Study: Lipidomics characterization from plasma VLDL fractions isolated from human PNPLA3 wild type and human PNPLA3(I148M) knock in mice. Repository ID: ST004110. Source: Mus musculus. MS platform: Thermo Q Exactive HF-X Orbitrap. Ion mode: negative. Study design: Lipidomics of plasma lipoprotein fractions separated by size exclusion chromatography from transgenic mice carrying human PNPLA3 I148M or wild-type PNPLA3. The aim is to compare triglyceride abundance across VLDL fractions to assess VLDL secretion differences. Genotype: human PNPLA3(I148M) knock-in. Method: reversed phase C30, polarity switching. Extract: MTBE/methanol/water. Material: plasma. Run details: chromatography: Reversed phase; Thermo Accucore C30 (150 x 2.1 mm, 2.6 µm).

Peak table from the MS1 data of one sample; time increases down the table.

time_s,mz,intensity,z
709,455.412,4.7e4,-
710,384.948,8.8e4,-
710,582.882,8.1e4,-
711,466.945,7.0e4,-
712,248.832,9.5e4,-
712,353.955,9.0e4,-
712,230.041,6.9e4,-
713,311.169,7.1e4,-
714,399.960,6.2e4,-
715,280.090,5.9e4,-
716,362.941,8.0e4,-
717,250.160,1.0e5,-
717,247.795,8.5e4,-
718,652.829,8.1e4,-
719,290.119,5.5e4,-
719,556.872,4.8e4,-
720,249.964,1.1e5,-
720,350.867,8.8e4,-
720,590.898,6.0e4,-
722,243.060,8.0e4,-
722,414.124,7.8e4,-
722,602.854,5.9e4,-
722,212.965,5.6e4,-
722,828.564,2.1e5,1
722,224.889,1.4e5,-
722,654.826,1.3e5,-
722,228.905,6.8e4,-
723,721.586,1.2e5,-
723,735.583,7.3e4,-
723,616.870,6.9e4,-
724,285.909,8.5e4,-
724,642.807,6.9e4,-
725,732.626,9.2e4,-
725,748.610,5.3e4,-
726,315.082,7.4e4,-
726,844.597,5.9e4,-
727,294.954,1.1e5,-
727,287.070,8.9e4,-
727,346.997,8.8e4,-
727,610.842,8.4e4,-
727,722.588,6.3e4,-
728,582.909,1.1e5,-
728,224.893,8.2e4,-
728,425.400,5.3e4,-
729,799.610,1.5e5,-
729,311.169,7.4e4,-
729,399.960,5.2e4,-
729,652.828,7.2e4,-
729,814.601,6.3e4,-
730,778.638,1.1e5,-
730,843.594,7.9e4,-
730,248.731,6.4e4,-
731,918.550,7.8e4,-
731,300.082,7.3e4,-
731,202.918,5.9e4,-
732,747.613,1.8e5,-
732,237.076,1.0e5,-
732,280.090,8.6e4,-
732,304.914,8.4e4,-
732,753.544,6.4e4,-
733,812.628,1.1e5,-
733,550.945,1.0e5,-
733,638.812,7.3e4,-
733,762.602,5.8e4,-
734,876.577,1.3e5,-
734,239.067,9.5e4,-
735,532.931,1.6e5,-
735,496.850,1.2e5,-
735,462.889,1.2e5,-
735,425.400,1.1e5,-
735,434.981,1.1e5,-
735,727.602,1.0e5,-
735,474.933,9.6e4,-
735,448.997,7.1e4,-
735,587.842,6.2e4,-
736,472.911,2.0e5,-
736,553.880,1.7e5,-
736,568.891,1.5e5,-
736,342.053,1.3e5,-
736,467.948,9.9e4,-
736,544.851,8.3e4,-
736,530.810,7.6e4,-
736,502.881,6.9e4,-
736,476.904,5.2e4,-
736,548.883,1.9e5,-
736,285.909,1.0e5,-
736,488.862,7.5e4,-
736,436.952,7.0e4,-
737,359.108,1.8e5,-
737,574.819,1.8e5,-
737,508.870,1.8e5,-
737,503.907,1.5e5,-
737,413.090,1.1e5,-
737,454.901,1.1e5,-
737,602.852,1.1e5,-
737,598.857,9.2e4,-
737,877.580,7.9e4,-
737,426.931,7.0e4,-
738,590.832,1.9e5,-
738,566.893,1.8e5,-
